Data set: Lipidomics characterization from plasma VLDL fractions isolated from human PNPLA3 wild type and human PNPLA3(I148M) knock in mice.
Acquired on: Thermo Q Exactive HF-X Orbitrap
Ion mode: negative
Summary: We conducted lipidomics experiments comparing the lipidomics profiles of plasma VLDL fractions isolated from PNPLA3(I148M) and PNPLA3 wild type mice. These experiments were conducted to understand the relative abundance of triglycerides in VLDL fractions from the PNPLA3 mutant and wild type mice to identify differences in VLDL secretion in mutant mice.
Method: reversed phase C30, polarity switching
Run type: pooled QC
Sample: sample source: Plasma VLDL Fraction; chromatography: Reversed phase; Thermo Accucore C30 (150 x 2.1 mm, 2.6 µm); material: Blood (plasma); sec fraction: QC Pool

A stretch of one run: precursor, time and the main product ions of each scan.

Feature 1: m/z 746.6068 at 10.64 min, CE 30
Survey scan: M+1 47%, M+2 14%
mz=61.9873 int=1000

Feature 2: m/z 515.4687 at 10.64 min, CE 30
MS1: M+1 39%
mz=419.7095 int=94,
mz=355.8342 int=95,
mz=210.8584 int=1000,
mz=210.8462 int=282,
mz=163.0919 int=93,
mz=129.0100 int=100

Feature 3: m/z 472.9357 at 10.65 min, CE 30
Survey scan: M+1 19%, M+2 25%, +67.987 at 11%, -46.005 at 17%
mz=248.9084 int=83,
mz=210.9497 int=1000,
mz=162.1712 int=84,
mz=160.1342 int=85,
mz=98.1140 int=79,
mz=93.0605 int=83,
mz=55.0308 int=79,
mz=55.0290 int=82

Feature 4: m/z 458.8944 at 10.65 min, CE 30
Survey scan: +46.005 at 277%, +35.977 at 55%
mz=426.7207 int=1000,
mz=414.6875 int=861,
mz=407.1700 int=969,
mz=378.7135 int=919,
mz=297.1513 int=912,
mz=162.1750 int=820,
mz=120.0743 int=981,
mz=100.8522 int=922,
mz=99.0323 int=987,
mz=75.0947 int=833

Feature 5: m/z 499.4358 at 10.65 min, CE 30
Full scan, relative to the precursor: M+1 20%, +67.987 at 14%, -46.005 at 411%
mz=499.4357 int=1000,
mz=173.8526 int=184,
mz=171.9149 int=151,
mz=127.0570 int=137,
mz=93.0168 int=563,
mz=84.8836 int=143

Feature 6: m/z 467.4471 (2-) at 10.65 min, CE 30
mz=889.8926 int=62,
mz=846.9716 int=62,
mz=467.4468 int=1000,
mz=437.4371 int=230,
mz=423.4208 int=396,
mz=302.6017 int=191,
mz=210.6769 int=601,
mz=210.6650 int=77,
mz=154.4186 int=62,
mz=87.0440 int=91

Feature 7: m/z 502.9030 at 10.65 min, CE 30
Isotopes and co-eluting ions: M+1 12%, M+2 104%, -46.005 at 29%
mz=472.7879 int=810,
mz=381.2874 int=1000,
mz=154.9474 int=882,
mz=112.1100 int=814,
mz=52.9686 int=762

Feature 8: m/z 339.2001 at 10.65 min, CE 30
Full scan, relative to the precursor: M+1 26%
mz=339.2000 int=1000,
mz=329.3546 int=35,
mz=214.8238 int=141,
mz=96.9105 int=36,
mz=62.9078 int=31

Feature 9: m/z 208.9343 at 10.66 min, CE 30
mz=202.2467 int=887,
mz=157.9763 int=743,
mz=155.1265 int=681,
mz=149.9938 int=1000,
mz=124.0138 int=819,
mz=121.0282 int=979,
mz=100.1161 int=650

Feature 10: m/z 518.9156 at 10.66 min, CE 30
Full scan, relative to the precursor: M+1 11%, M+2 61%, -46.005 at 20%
mz=513.4521 int=969,
mz=408.8945 int=924,
mz=355.1368 int=907,
mz=268.2832 int=1000,
mz=224.8438 int=890,
mz=192.2307 int=825,
mz=172.0907 int=874,
mz=94.1320 int=904,
mz=74.0819 int=899,
mz=71.9396 int=819

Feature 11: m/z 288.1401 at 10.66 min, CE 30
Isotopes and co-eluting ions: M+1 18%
mz=245.0849 int=1000,
mz=202.0296 int=204,
mz=129.1285 int=73,
mz=116.9277 int=94,
mz=115.9197 int=75,
mz=108.1172 int=78,
mz=100.9324 int=74,
mz=99.9246 int=79,
mz=77.9219 int=65,
mz=58.0544 int=63

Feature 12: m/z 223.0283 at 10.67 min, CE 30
mz=223.0281 int=1000,
mz=188.8351 int=25,
mz=162.8927 int=50,
mz=148.8766 int=23

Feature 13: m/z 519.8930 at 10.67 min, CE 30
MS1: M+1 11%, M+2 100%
mz=443.7672 int=286,
mz=395.1561 int=272,
mz=368.8914 int=343,
mz=313.0273 int=260,
mz=303.3679 int=289,
mz=295.9767 int=280,
mz=294.9921 int=276,
mz=269.8374 int=264,
mz=173.9639 int=259,
mz=61.9872 int=1000

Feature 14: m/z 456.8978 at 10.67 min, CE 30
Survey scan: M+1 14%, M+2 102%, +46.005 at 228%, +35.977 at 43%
mz=381.3792 int=706,
mz=289.8112 int=689,
mz=252.3147 int=1000,
mz=191.7682 int=687,
mz=191.1822 int=821,
mz=104.0002 int=710

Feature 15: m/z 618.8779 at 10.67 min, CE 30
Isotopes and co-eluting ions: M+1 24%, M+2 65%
mz=525.3690 int=99,
mz=396.3593 int=82,
mz=375.1443 int=90,
mz=210.2402 int=316,
mz=210.2276 int=1000,
mz=208.7637 int=85,
mz=158.9748 int=177,
mz=152.1113 int=81,
mz=115.9196 int=161,
mz=100.9325 int=127

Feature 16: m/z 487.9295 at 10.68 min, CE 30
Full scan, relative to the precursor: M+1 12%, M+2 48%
mz=381.3872 int=328,
mz=231.1273 int=314,
mz=223.0555 int=269,
mz=199.7814 int=272,
mz=109.0022 int=260,
mz=61.9873 int=1000

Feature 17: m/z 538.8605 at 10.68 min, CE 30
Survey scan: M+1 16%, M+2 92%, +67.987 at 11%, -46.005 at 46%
mz=504.8318 int=865,
mz=419.9957 int=741,
mz=319.0313 int=756,
mz=202.8021 int=865,
mz=175.8225 int=754,
mz=167.8135 int=830,
mz=143.9864 int=714,
mz=96.8842 int=741,
mz=94.0638 int=702,
mz=59.0127 int=1000

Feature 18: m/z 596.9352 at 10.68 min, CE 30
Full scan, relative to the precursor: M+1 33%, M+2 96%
mz=419.4062 int=650,
mz=320.8362 int=759,
mz=274.1535 int=635,
mz=217.9822 int=534,
mz=129.0291 int=638,
mz=115.9198 int=1000,
mz=100.9326 int=816,
mz=87.0647 int=552,
mz=82.9971 int=550,
mz=70.0909 int=536

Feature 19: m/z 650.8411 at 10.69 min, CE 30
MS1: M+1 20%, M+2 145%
mz=520.4044 int=92,
mz=380.0246 int=81,
mz=264.2945 int=81,
mz=210.7653 int=1000,
mz=195.0418 int=93,
mz=162.2077 int=85,
mz=158.9748 int=216,
mz=118.0709 int=82,
mz=115.9197 int=276,
mz=100.9325 int=208

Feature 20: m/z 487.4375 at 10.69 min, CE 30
mz=384.1179 int=546,
mz=239.0983 int=427,
mz=210.7591 int=499,
mz=193.9574 int=469,
mz=149.0283 int=436,
mz=145.8690 int=467,
mz=81.8929 int=443,
mz=61.9874 int=1000

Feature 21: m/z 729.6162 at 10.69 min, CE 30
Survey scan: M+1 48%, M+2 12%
mz=701.1243 int=1000,
mz=683.6130 int=773,
mz=615.9102 int=616,
mz=326.8072 int=582,
mz=253.7378 int=550,
mz=228.9657 int=595,
mz=217.7680 int=562,
mz=169.0055 int=591,
mz=161.8081 int=486,
mz=69.8922 int=547

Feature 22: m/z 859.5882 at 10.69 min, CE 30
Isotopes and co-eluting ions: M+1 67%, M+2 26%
mz=845.6936 int=110,
mz=711.8652 int=96,
mz=641.8583 int=99,
mz=307.9416 int=96,
mz=263.2118 int=99,
mz=187.8476 int=102,
mz=158.9748 int=1000,
mz=115.9197 int=989,
mz=100.9327 int=769,
mz=62.9606 int=135

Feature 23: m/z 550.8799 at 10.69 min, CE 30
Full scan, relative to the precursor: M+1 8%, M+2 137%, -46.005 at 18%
mz=472.1166 int=995,
mz=427.2214 int=870,
mz=221.8961 int=981,
mz=220.2156 int=870,
mz=213.2345 int=1000,
mz=173.0940 int=913,
mz=100.9325 int=951,
mz=78.0690 int=827

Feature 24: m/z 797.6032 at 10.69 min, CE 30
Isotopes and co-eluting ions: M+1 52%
mz=794.7631 int=137,
mz=709.1920 int=108,
mz=653.0299 int=110,
mz=604.0342 int=119,
mz=519.3514 int=116,
mz=495.6531 int=109,
mz=262.9445 int=105,
mz=112.9846 int=1000,
mz=68.9946 int=397

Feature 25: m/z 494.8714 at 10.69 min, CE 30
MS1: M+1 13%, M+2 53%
mz=478.9354 int=484,
mz=475.8375 int=387,
mz=451.4485 int=372,
mz=378.0078 int=351,
mz=304.0189 int=369,
mz=256.0612 int=395,
mz=232.8976 int=370,
mz=228.9843 int=379,
mz=180.1949 int=352,
mz=59.0127 int=1000

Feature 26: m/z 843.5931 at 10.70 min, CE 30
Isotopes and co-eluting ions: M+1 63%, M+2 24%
mz=582.5089 int=19,
mz=463.0870 int=20,
mz=249.8600 int=19,
mz=217.1742 int=19,
mz=193.8633 int=20,
mz=158.9747 int=762,
mz=145.1794 int=19,
mz=115.9197 int=1000,
mz=100.9325 int=795,
mz=96.9357 int=21

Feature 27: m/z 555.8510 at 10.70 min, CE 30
mz=422.5143 int=316,
mz=415.2186 int=285,
mz=359.4134 int=282,
mz=270.3383 int=259,
mz=237.8174 int=258,
mz=200.9971 int=270,
mz=190.0278 int=263,
mz=112.0223 int=245,
mz=93.0168 int=606,
mz=61.9873 int=1000

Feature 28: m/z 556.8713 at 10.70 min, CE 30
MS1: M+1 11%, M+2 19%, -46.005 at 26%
mz=527.4390 int=916,
mz=386.1568 int=804,
mz=358.9093 int=742,
mz=351.6927 int=848,
mz=327.8977 int=781,
mz=286.0863 int=769,
mz=125.9695 int=834,
mz=93.0168 int=1000,
mz=62.8928 int=755,
mz=61.9707 int=747

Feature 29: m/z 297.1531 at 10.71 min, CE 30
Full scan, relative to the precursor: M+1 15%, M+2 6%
mz=297.1531 int=1000,
mz=281.0162 int=22,
mz=162.2110 int=16,
mz=119.1241 int=14,
mz=70.9891 int=16,
mz=63.0146 int=14

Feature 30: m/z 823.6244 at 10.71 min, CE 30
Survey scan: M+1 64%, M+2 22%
mz=748.2075 int=140,
mz=699.8428 int=229,
mz=517.6254 int=115,
mz=509.1085 int=111,
mz=158.9749 int=661,
mz=139.0065 int=140,
mz=115.9197 int=1000,
mz=107.0956 int=130,
mz=100.9324 int=577,
mz=62.0034 int=195

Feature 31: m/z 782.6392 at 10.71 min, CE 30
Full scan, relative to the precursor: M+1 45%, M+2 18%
mz=722.6159 int=511,
mz=699.7773 int=115,
mz=572.3899 int=150,
mz=553.7316 int=127,
mz=168.0424 int=1000,
mz=78.9579 int=204,
mz=61.9383 int=113,
mz=58.0648 int=101

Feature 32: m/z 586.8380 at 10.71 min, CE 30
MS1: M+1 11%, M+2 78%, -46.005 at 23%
mz=542.8925 int=168,
mz=396.2498 int=144,
mz=370.4286 int=182,
mz=311.7673 int=154,
mz=225.8238 int=158,
mz=213.0743 int=1000,
mz=115.9199 int=200,
mz=100.9326 int=171,
mz=69.8889 int=163,
mz=62.8845 int=147

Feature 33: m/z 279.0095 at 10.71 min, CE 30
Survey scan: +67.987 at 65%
mz=232.9247 int=126,
mz=158.0455 int=58,
mz=134.9751 int=53,
mz=128.0092 int=1000,
mz=94.9511 int=57

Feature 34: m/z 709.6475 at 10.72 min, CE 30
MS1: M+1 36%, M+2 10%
mz=687.4283 int=1000,
mz=491.7393 int=962,
mz=337.0274 int=875,
mz=260.9596 int=930,
mz=194.1550 int=888,
mz=171.1395 int=899,
mz=109.0848 int=836,
mz=97.0055 int=905,
mz=94.9285 int=950,
mz=89.9574 int=815

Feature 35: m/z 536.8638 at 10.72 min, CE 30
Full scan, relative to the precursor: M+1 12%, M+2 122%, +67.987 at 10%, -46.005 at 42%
mz=355.0792 int=70,
mz=267.0663 int=70,
mz=213.2465 int=85,
mz=210.2483 int=229,
mz=210.2355 int=1000,
mz=206.7736 int=73,
mz=162.1983 int=86,
mz=134.8976 int=78,
mz=129.8424 int=74,
mz=57.0529 int=67

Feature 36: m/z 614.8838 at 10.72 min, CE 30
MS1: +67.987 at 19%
mz=499.6699 int=841,
mz=215.1830 int=743,
mz=212.7741 int=881,
mz=210.2496 int=1000,
mz=210.2128 int=892,
mz=186.9304 int=798,
mz=133.1133 int=818,
mz=130.1421 int=752,
mz=122.1009 int=863,
mz=62.0797 int=732

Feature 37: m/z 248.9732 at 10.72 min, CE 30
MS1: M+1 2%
mz=248.9732 int=1000,
mz=210.7876 int=10

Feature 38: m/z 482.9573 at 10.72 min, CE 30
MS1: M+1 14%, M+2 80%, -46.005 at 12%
mz=467.3936 int=169,
mz=422.8897 int=140,
mz=422.3578 int=138,
mz=224.0823 int=154,
mz=210.7746 int=795,
mz=210.7617 int=1000,
mz=143.0620 int=153,
mz=73.0493 int=140,
mz=59.0128 int=192

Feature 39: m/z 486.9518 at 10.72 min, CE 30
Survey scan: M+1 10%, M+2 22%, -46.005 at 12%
mz=474.0867 int=1000,
mz=472.9561 int=970,
mz=440.1456 int=990,
mz=391.2411 int=929,
mz=381.3232 int=859,
mz=214.9439 int=989,
mz=121.9233 int=911,
mz=113.9250 int=887,
mz=84.8696 int=864

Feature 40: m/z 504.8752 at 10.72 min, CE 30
mz=379.8996 int=74,
mz=302.5977 int=322,
mz=210.5165 int=1000,
mz=163.3169 int=76,
mz=153.9097 int=73,
mz=124.8100 int=74,
mz=107.3377 int=81,
mz=95.4233 int=80,
mz=72.6277 int=79,
mz=57.0263 int=67

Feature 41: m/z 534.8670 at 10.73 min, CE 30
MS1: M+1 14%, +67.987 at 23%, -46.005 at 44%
mz=451.3876 int=929,
mz=419.3358 int=928,
mz=410.0754 int=914,
mz=389.1566 int=1000,
mz=348.0102 int=816,
mz=117.8469 int=911

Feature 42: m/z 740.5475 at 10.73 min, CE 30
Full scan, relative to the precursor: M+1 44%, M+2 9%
mz=469.2586 int=30,
mz=290.1812 int=19,
mz=288.2926 int=1000,
mz=287.2860 int=16,
mz=277.2177 int=39,
mz=241.2170 int=402,
mz=213.9530 int=81,
mz=171.0056 int=18,
mz=152.9950 int=89,
mz=88.0901 int=17

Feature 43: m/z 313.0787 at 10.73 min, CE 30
mz=297.0474 int=34,
mz=279.0703 int=41,
mz=268.1016 int=36,
mz=187.9107 int=35,
mz=176.9260 int=39,
mz=131.0569 int=36,
mz=99.8913 int=36,
mz=91.0210 int=1000,
mz=74.9897 int=72,
mz=59.0127 int=48

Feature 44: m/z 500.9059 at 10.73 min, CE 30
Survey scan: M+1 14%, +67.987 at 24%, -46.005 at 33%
mz=302.6084 int=205,
mz=302.5870 int=138,
mz=210.4552 int=1000,
mz=202.8877 int=61,
mz=191.2132 int=59,
mz=75.6686 int=66,
mz=58.4968 int=65

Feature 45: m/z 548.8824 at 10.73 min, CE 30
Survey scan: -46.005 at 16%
mz=541.8226 int=996,
mz=513.4726 int=852,
mz=490.0333 int=825,
mz=444.2801 int=1000,
mz=222.9896 int=886,
mz=137.9310 int=793,
mz=51.0309 int=732

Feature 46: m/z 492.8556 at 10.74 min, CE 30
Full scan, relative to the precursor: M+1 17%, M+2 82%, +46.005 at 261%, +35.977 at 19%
mz=488.8820 int=506,
mz=387.9353 int=484,
mz=210.7526 int=1000,
mz=191.0191 int=483,
mz=120.1088 int=456,
mz=75.0366 int=438,
mz=56.0059 int=532,
mz=51.9993 int=445

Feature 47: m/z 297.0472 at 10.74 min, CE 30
mz=297.0474 int=1000,
mz=281.0161 int=215,
mz=273.1205 int=105,
mz=264.9847 int=135,
mz=200.0401 int=103,
mz=193.0418 int=88,
mz=177.0943 int=93,
mz=95.0371 int=101,
mz=58.9457 int=85

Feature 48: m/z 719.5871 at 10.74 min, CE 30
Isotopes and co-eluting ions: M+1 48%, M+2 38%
mz=699.7986 int=1000,
mz=699.7375 int=784,
mz=472.9214 int=958,
mz=336.8123 int=877,
mz=327.0666 int=863,
mz=222.7684 int=828,
mz=80.1030 int=806,
mz=73.9920 int=693,
mz=70.9473 int=771,
mz=61.9872 int=873

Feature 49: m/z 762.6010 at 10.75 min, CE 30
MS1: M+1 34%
mz=731.5565 int=49,
mz=719.0787 int=50,
mz=538.9011 int=54,
mz=462.1545 int=43,
mz=443.8103 int=55,
mz=165.9682 int=41,
mz=138.0541 int=44,
mz=94.9700 int=43,
mz=61.9873 int=1000

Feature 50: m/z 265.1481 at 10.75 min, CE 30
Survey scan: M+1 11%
mz=265.1480 int=1000,
mz=207.1864 int=45,
mz=180.0287 int=47,
mz=98.9940 int=54,
mz=96.9590 int=92

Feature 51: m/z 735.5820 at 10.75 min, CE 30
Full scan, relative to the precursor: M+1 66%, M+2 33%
mz=714.0945 int=77,
mz=577.1342 int=85,
mz=576.5741 int=83,
mz=402.4146 int=79,
mz=348.6595 int=75,
mz=238.8079 int=80,
mz=223.8115 int=84,
mz=210.7872 int=1000,
mz=100.8966 int=76

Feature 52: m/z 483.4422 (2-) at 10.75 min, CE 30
mz=693.8245 int=80,
mz=549.2198 int=83,
mz=483.4421 int=1000,
mz=467.3913 int=81,
mz=302.5996 int=157,
mz=214.5514 int=216,
mz=214.5402 int=136,
mz=210.7860 int=100,
mz=140.1631 int=73,
mz=91.1381 int=81

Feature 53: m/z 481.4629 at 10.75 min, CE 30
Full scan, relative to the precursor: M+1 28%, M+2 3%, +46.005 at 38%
mz=481.4626 int=524,
mz=451.4525 int=287,
mz=409.3109 int=122,
mz=285.3333 int=69,
mz=261.9391 int=67,
mz=166.0026 int=53,
mz=162.1428 int=55,
mz=136.0838 int=60,
mz=98.0512 int=55,
mz=59.0128 int=1000

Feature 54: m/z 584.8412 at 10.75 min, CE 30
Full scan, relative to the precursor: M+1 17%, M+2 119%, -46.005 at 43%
mz=530.6141 int=1000,
mz=476.1720 int=966,
mz=345.8945 int=990,
mz=249.0793 int=841,
mz=244.2459 int=889,
mz=220.9704 int=966,
mz=100.9327 int=993

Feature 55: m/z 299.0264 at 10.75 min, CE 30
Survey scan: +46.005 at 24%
mz=299.0266 int=884,
mz=282.9953 int=595,
mz=211.2285 int=1000,
mz=188.8643 int=91,
mz=162.1471 int=116,
mz=159.9744 int=91,
mz=153.8805 int=92

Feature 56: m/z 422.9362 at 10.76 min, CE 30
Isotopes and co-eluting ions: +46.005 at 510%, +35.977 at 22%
mz=399.4243 int=879,
mz=295.8694 int=1000,
mz=291.1169 int=924,
mz=267.0757 int=821,
mz=199.8291 int=842,
mz=198.9054 int=728,
mz=162.1448 int=813,
mz=153.8334 int=986

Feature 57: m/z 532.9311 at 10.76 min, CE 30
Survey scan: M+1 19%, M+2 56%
mz=380.6736 int=1000,
mz=245.2753 int=750,
mz=142.1191 int=649,
mz=99.0131 int=634

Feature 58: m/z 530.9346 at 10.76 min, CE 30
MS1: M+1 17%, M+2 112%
mz=428.1847 int=187,
mz=211.2186 int=742,
mz=211.2061 int=1000,
mz=104.1095 int=160

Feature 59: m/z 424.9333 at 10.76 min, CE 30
mz=395.3896 int=233,
mz=352.2112 int=51,
mz=308.8421 int=48,
mz=225.2059 int=48,
mz=210.9467 int=85,
mz=210.9361 int=612,
mz=204.9376 int=50,
mz=122.8315 int=49,
mz=59.0127 int=1000

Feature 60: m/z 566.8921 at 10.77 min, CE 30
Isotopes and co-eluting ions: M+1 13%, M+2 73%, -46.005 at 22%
mz=499.9231 int=802,
mz=416.4659 int=781,
mz=399.8722 int=816,
mz=374.0962 int=808,
mz=346.2039 int=850,
mz=184.9770 int=804,
mz=184.1093 int=817,
mz=169.8528 int=790,
mz=66.9365 int=784,
mz=59.0129 int=1000

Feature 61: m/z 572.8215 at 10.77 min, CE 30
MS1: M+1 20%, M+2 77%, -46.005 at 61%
mz=473.9035 int=143,
mz=381.1550 int=157,
mz=312.6956 int=151,
mz=293.0284 int=186,
mz=291.8181 int=132,
mz=241.9205 int=144,
mz=233.9991 int=142,
mz=211.0378 int=247,
mz=211.0313 int=473,
mz=211.0189 int=1000

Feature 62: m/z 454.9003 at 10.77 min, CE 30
mz=399.7351 int=263,
mz=364.1505 int=176,
mz=347.2306 int=197,
mz=337.3391 int=171,
mz=337.3069 int=201,
mz=214.8584 int=871,
mz=164.9339 int=190,
mz=59.0127 int=1000

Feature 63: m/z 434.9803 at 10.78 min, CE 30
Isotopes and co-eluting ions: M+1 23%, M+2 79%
mz=347.3986 int=1000,
mz=333.8342 int=733,
mz=110.1449 int=740,
mz=68.0331 int=795

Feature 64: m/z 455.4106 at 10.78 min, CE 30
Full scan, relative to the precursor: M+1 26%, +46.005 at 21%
mz=455.4106 int=1000,
mz=280.7656 int=99,
mz=242.2401 int=87,
mz=59.0127 int=125

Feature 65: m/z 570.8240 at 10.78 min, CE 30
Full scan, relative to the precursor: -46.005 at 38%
mz=538.2775 int=1000,
mz=454.3594 int=923,
mz=301.7928 int=963,
mz=285.0894 int=835,
mz=225.1316 int=773,
mz=73.0305 int=786,
mz=56.0069 int=947

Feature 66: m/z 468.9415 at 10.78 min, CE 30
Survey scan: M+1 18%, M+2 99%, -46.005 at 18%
mz=302.6035 int=417,
mz=225.6222 int=124,
mz=215.4606 int=130,
mz=210.4473 int=526,
mz=210.4343 int=1000,
mz=148.3060 int=103,
mz=81.2392 int=107,
mz=75.0050 int=133,
mz=59.0127 int=120,
mz=50.8272 int=101

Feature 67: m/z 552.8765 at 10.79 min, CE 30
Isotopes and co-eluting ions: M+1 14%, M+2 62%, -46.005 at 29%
mz=534.0160 int=1000,
mz=491.2828 int=802,
mz=398.8223 int=900,
mz=325.0308 int=914,
mz=318.2963 int=889,
mz=253.2521 int=798,
mz=151.9250 int=789,
mz=145.1895 int=882,
mz=80.0820 int=917,
mz=61.9784 int=773

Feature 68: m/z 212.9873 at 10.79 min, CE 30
mz=168.9886 int=590,
mz=166.9931 int=67,
mz=128.0092 int=1000,
mz=118.9233 int=203,
mz=112.9844 int=92,
mz=109.9672 int=46,
mz=75.9242 int=48

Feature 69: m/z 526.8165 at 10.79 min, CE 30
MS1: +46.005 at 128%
mz=510.4419 int=958,
mz=223.0876 int=730,
mz=105.1302 int=672,
mz=95.1282 int=634,
mz=93.0166 int=841,
mz=91.0212 int=1000

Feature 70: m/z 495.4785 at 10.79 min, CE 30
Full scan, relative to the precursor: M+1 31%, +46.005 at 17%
mz=495.4784 int=1000,
mz=489.1504 int=170,
mz=465.4689 int=501,
mz=451.4525 int=325,
mz=402.4521 int=197,
mz=367.7811 int=209,
mz=332.7862 int=178,
mz=118.0867 int=181,
mz=87.0441 int=190,
mz=59.0127 int=933

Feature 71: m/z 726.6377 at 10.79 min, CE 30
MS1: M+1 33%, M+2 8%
mz=514.1211 int=70,
mz=367.8504 int=79,
mz=305.9914 int=73,
mz=298.7778 int=66,
mz=251.3183 int=63,
mz=67.0062 int=66,
mz=61.9872 int=1000

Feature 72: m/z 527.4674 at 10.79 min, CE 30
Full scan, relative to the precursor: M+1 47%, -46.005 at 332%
mz=527.4661 int=1000,
mz=421.9164 int=98,
mz=387.4222 int=88,
mz=379.4481 int=88,
mz=149.9505 int=84,
mz=129.9609 int=84,
mz=124.1369 int=85,
mz=107.1372 int=81,
mz=93.0167 int=435,
mz=51.0580 int=92

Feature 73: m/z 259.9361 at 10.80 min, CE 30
mz=259.9361 int=1000,
mz=257.7152 int=63,
mz=228.1704 int=65,
mz=162.0910 int=74,
mz=134.9550 int=62

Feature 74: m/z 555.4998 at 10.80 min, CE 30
mz=555.4966 int=1000,
mz=370.0270 int=194,
mz=346.7993 int=159,
mz=308.2020 int=150,
mz=206.2042 int=172,
mz=124.1097 int=150,
mz=95.8948 int=138,
mz=93.0166 int=610,
mz=50.0089 int=151

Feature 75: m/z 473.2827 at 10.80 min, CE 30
mz=473.2827 int=1000,
mz=441.0966 int=38,
mz=275.9772 int=35,
mz=230.0516 int=38,
mz=197.8941 int=32,
mz=113.1141 int=28

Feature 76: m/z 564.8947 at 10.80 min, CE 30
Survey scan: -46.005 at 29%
mz=545.0707 int=931,
mz=534.8276 int=893,
mz=457.8021 int=940,
mz=335.6850 int=993,
mz=295.1241 int=974,
mz=244.9959 int=962,
mz=203.0562 int=889,
mz=91.0207 int=1000

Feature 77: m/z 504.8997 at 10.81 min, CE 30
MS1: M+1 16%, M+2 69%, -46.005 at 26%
mz=381.0084 int=1000,
mz=312.7572 int=967,
mz=299.2691 int=736,
mz=232.0582 int=851,
mz=190.0321 int=760,
mz=166.8801 int=778,
mz=160.8132 int=908,
mz=122.9648 int=679,
mz=67.9308 int=711,
mz=58.8998 int=783

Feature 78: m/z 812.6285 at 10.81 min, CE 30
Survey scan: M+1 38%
mz=724.6787 int=72,
mz=512.2380 int=77,
mz=465.5395 int=69,
mz=372.1126 int=72,
mz=349.8351 int=75,
mz=214.2182 int=353,
mz=128.0091 int=1000,
mz=70.9027 int=65,
mz=61.9066 int=72

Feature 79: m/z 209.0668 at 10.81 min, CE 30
mz=209.0672 int=90,
mz=181.9463 int=81,
mz=180.9656 int=108,
mz=175.1333 int=93,
mz=167.0653 int=163,
mz=149.0089 int=1000,
mz=110.9939 int=74,
mz=65.9173 int=73

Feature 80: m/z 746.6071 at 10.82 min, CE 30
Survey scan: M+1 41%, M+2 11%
mz=548.3730 int=21,
mz=391.2367 int=20,
mz=348.1887 int=17,
mz=269.8643 int=16,
mz=71.0335 int=18,
mz=61.9873 int=1000,
mz=58.0811 int=16

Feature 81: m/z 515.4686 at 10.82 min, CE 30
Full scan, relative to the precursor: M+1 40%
mz=407.2022 int=478,
mz=393.1951 int=509,
mz=384.0354 int=396,
mz=364.8288 int=456,
mz=214.7487 int=1000,
mz=190.9272 int=412,
mz=79.9110 int=393

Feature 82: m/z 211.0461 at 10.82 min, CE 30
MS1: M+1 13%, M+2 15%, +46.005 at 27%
mz=178.9105 int=632,
mz=167.1435 int=418,
mz=167.1073 int=428,
mz=157.8076 int=307,
mz=146.1558 int=343,
mz=112.9845 int=1000,
mz=108.9499 int=374,
mz=96.0683 int=387,
mz=68.9947 int=501,
mz=65.9703 int=320

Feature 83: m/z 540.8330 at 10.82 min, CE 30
mz=431.4822 int=897,
mz=260.1603 int=917,
mz=194.1351 int=903,
mz=122.9903 int=872,
mz=62.0064 int=1000

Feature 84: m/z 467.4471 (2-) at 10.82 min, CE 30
mz=877.3964 int=37,
mz=785.6407 int=37,
mz=708.2942 int=46,
mz=467.4467 int=1000,
mz=437.4361 int=137,
mz=423.4211 int=301,
mz=302.6047 int=68,
mz=210.9586 int=147,
mz=210.9456 int=259,
mz=87.0440 int=106

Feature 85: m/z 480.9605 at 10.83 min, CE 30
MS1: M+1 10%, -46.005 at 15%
mz=451.4519 int=278,
mz=435.8304 int=90,
mz=409.3102 int=141,
mz=210.8719 int=1000,
mz=210.8593 int=206,
mz=162.0096 int=93,
mz=139.1604 int=86,
mz=121.9501 int=80,
mz=71.9550 int=78,
mz=59.0128 int=802

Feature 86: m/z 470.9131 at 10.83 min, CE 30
mz=457.0614 int=452,
mz=275.0840 int=502,
mz=210.8700 int=1000,
mz=210.8428 int=725

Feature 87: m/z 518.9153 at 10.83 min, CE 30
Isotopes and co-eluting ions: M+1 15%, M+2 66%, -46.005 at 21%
mz=433.4237 int=1000,
mz=385.8728 int=894,
mz=356.7517 int=881,
mz=216.1006 int=895,
mz=161.9933 int=829,
mz=84.9169 int=763

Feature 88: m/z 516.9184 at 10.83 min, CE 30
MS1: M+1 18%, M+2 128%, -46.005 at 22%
mz=437.1843 int=165,
mz=373.8266 int=175,
mz=247.1806 int=135,
mz=210.8635 int=658,
mz=210.8506 int=1000,
mz=141.1248 int=146,
mz=94.0066 int=178

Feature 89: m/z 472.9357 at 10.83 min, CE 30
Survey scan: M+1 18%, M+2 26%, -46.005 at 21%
mz=333.9497 int=695,
mz=329.3963 int=773,
mz=278.7941 int=1000,
mz=274.8250 int=722,
mz=271.8607 int=767,
mz=264.9595 int=870,
mz=216.1641 int=706,
mz=163.1109 int=714,
mz=157.0812 int=712,
mz=121.1093 int=784

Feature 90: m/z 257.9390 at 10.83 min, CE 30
mz=257.9389 int=1000,
mz=174.9109 int=19,
mz=160.0674 int=18,
mz=128.0090 int=57,
mz=112.0517 int=18,
mz=106.8542 int=17,
mz=94.9761 int=20

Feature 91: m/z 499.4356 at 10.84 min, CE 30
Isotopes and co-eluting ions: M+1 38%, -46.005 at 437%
mz=499.4359 int=1000,
mz=389.2772 int=136,
mz=346.0744 int=148,
mz=344.0743 int=124,
mz=277.8654 int=134,
mz=180.8227 int=117,
mz=178.1680 int=140,
mz=93.0167 int=696,
mz=81.0937 int=134,
mz=80.0201 int=129

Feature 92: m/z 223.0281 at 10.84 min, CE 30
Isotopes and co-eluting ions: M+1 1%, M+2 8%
mz=223.0280 int=1000,
mz=212.8154 int=18

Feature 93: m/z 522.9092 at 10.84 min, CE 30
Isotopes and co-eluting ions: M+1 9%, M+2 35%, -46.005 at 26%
mz=403.3210 int=192,
mz=390.9025 int=233,
mz=346.9153 int=206,
mz=264.2863 int=255,
mz=242.0483 int=188,
mz=237.0604 int=182,
mz=222.0799 int=209,
mz=212.1280 int=1000,
mz=212.1149 int=774,
mz=191.1266 int=224

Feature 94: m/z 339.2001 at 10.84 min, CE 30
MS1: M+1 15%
mz=339.1998 int=1000,
mz=302.6118 int=50,
mz=302.5942 int=125,
mz=261.5103 int=39,
mz=210.4851 int=79,
mz=210.4728 int=457,
mz=186.5649 int=57,
mz=89.3297 int=41,
mz=74.3422 int=40,
mz=64.4655 int=40

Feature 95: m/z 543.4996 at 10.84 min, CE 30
mz=396.4739 int=882,
mz=261.0594 int=871,
mz=260.1107 int=855,
mz=251.1279 int=802,
mz=192.8646 int=806,
mz=102.0432 int=889,
mz=99.9315 int=1000

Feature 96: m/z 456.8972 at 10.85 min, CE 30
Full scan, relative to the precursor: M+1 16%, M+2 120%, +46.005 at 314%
mz=437.4169 int=146,
mz=399.3494 int=110,
mz=307.6802 int=100,
mz=294.0692 int=114,
mz=252.9241 int=113,
mz=237.2580 int=115,
mz=218.7849 int=114,
mz=211.8754 int=1000,
mz=146.8768 int=121,
mz=107.0807 int=141

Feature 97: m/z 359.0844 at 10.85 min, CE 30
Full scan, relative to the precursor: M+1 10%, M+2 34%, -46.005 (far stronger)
mz=342.9604 int=198,
mz=334.1109 int=176,
mz=142.0656 int=150,
mz=99.0808 int=197,
mz=91.0210 int=1000,
mz=63.0070 int=166

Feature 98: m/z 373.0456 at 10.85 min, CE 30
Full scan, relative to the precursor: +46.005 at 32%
mz=357.0150 int=1000,
mz=342.2353 int=201,
mz=225.0073 int=284,
mz=176.8189 int=160,
mz=109.9452 int=157

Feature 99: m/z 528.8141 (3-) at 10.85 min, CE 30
mz=1422.3799 int=373,
mz=415.7123 int=345,
mz=407.5051 int=309,
mz=302.5980 int=653,
mz=298.1939 int=304,
mz=214.5521 int=1000,
mz=214.5409 int=594,
mz=210.5472 int=660,
mz=210.5244 int=818,
mz=210.5006 int=331

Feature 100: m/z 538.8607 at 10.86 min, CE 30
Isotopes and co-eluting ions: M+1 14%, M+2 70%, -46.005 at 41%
mz=425.7302 int=1000,
mz=382.4063 int=827,
mz=254.9367 int=842,
mz=227.0057 int=778,
mz=213.1521 int=688,
mz=210.1994 int=710,
mz=166.8426 int=715

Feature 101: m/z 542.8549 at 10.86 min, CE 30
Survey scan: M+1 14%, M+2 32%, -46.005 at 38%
mz=408.8468 int=911,
mz=398.1939 int=998,
mz=204.1746 int=1000,
mz=175.0723 int=953,
mz=135.8556 int=803

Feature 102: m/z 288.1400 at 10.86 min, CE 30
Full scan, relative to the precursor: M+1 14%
mz=245.0847 int=1000,
mz=243.3081 int=230,
mz=212.9696 int=815,
mz=212.9568 int=724,
mz=202.0299 int=268,
mz=196.8124 int=200,
mz=165.0697 int=224,
mz=155.9034 int=220,
mz=117.9409 int=196,
mz=81.1128 int=191

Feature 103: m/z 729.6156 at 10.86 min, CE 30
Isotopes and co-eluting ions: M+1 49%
mz=683.6069 int=1000,
mz=179.9883 int=798,
mz=162.0771 int=808,
mz=116.0208 int=801,
mz=58.9580 int=765

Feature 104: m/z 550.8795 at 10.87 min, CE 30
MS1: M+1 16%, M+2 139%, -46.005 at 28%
mz=353.1441 int=882,
mz=225.1386 int=935,
mz=121.0811 int=1000,
mz=80.9410 int=869,
mz=62.9399 int=808

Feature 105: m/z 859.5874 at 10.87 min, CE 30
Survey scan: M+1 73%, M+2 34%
mz=810.3630 int=98,
mz=634.7059 int=90,
mz=417.0501 int=90,
mz=350.3238 int=89,
mz=328.9897 int=104,
mz=296.7004 int=99,
mz=210.7666 int=1000,
mz=158.9747 int=675,
mz=115.9198 int=668,
mz=100.9325 int=632

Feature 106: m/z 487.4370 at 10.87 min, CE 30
mz=434.3301 int=929,
mz=334.3558 int=880,
mz=294.1851 int=973,
mz=227.2531 int=965,
mz=216.9985 int=933,
mz=216.7991 int=976,
mz=72.9810 int=1000

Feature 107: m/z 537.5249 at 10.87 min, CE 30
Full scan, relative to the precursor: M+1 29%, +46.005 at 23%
mz=537.5252 int=830,
mz=204.1022 int=527,
mz=91.0209 int=761,
mz=59.0127 int=1000

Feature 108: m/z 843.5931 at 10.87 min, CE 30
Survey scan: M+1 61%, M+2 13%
mz=824.8959 int=43,
mz=596.2994 int=47,
mz=365.3156 int=44,
mz=345.9326 int=48,
mz=296.7300 int=50,
mz=277.2241 int=45,
mz=233.8582 int=43,
mz=158.9747 int=732,
mz=115.9197 int=1000,
mz=100.9326 int=708

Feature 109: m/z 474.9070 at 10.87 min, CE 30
mz=375.2144 int=440,
mz=336.2234 int=568,
mz=210.8592 int=353,
mz=210.8354 int=1000,
mz=210.8164 int=398,
mz=183.9029 int=386,
mz=70.0847 int=389,
mz=51.0271 int=375

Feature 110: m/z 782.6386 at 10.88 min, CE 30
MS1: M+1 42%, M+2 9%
mz=722.6171 int=628,
mz=717.0194 int=19,
mz=449.3138 int=21,
mz=375.9843 int=16,
mz=325.8669 int=16,
mz=212.7492 int=106,
mz=168.0424 int=1000,
mz=94.8927 int=16,
mz=78.9579 int=296,
mz=59.9045 int=17

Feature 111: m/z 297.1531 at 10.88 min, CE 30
mz=297.1530 int=1000,
mz=281.0160 int=262,
mz=264.9845 int=131,
mz=221.9191 int=20,
mz=199.0738 int=19,
mz=160.9744 int=20,
mz=149.0088 int=128,
mz=115.0317 int=19

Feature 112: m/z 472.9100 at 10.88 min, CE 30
mz=332.2075 int=981,
mz=313.9805 int=1000,
mz=297.2892 int=935

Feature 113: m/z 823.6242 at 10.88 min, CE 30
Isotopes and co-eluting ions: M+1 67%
mz=628.7438 int=279,
mz=325.0352 int=291,
mz=301.3531 int=276,
mz=254.0650 int=277,
mz=158.9747 int=918,
mz=139.0062 int=259,
mz=115.9198 int=1000,
mz=100.9325 int=757,
mz=85.9017 int=286,
mz=59.9239 int=237

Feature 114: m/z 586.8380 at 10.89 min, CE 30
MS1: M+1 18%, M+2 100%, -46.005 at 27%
mz=460.1725 int=199,
mz=345.1274 int=190,
mz=278.7602 int=176,
mz=277.7659 int=184,
mz=213.0916 int=181,
mz=213.0863 int=256,
mz=213.0752 int=1000,
mz=213.0654 int=242,
mz=84.0898 int=195,
mz=61.9559 int=185

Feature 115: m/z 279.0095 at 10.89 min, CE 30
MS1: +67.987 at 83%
mz=232.9240 int=76,
mz=213.0712 int=78,
mz=213.0529 int=96,
mz=128.0092 int=1000,
mz=86.9686 int=59,
mz=54.0844 int=66

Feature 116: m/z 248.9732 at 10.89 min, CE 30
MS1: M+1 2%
mz=248.9731 int=1000,
mz=210.7977 int=7,
mz=210.7851 int=6

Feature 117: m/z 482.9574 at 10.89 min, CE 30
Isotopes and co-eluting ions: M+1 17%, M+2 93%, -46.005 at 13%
mz=466.3145 int=876,
mz=413.2597 int=872,
mz=293.6827 int=841,
mz=200.9449 int=803,
mz=112.1230 int=803,
mz=74.1055 int=816,
mz=59.0129 int=1000,
mz=50.0400 int=700

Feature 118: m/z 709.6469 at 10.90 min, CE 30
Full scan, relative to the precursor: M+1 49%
mz=543.9239 int=1000,
mz=430.3760 int=919,
mz=221.8565 int=884,
mz=182.0556 int=719,
mz=148.0242 int=825,
mz=53.0249 int=938
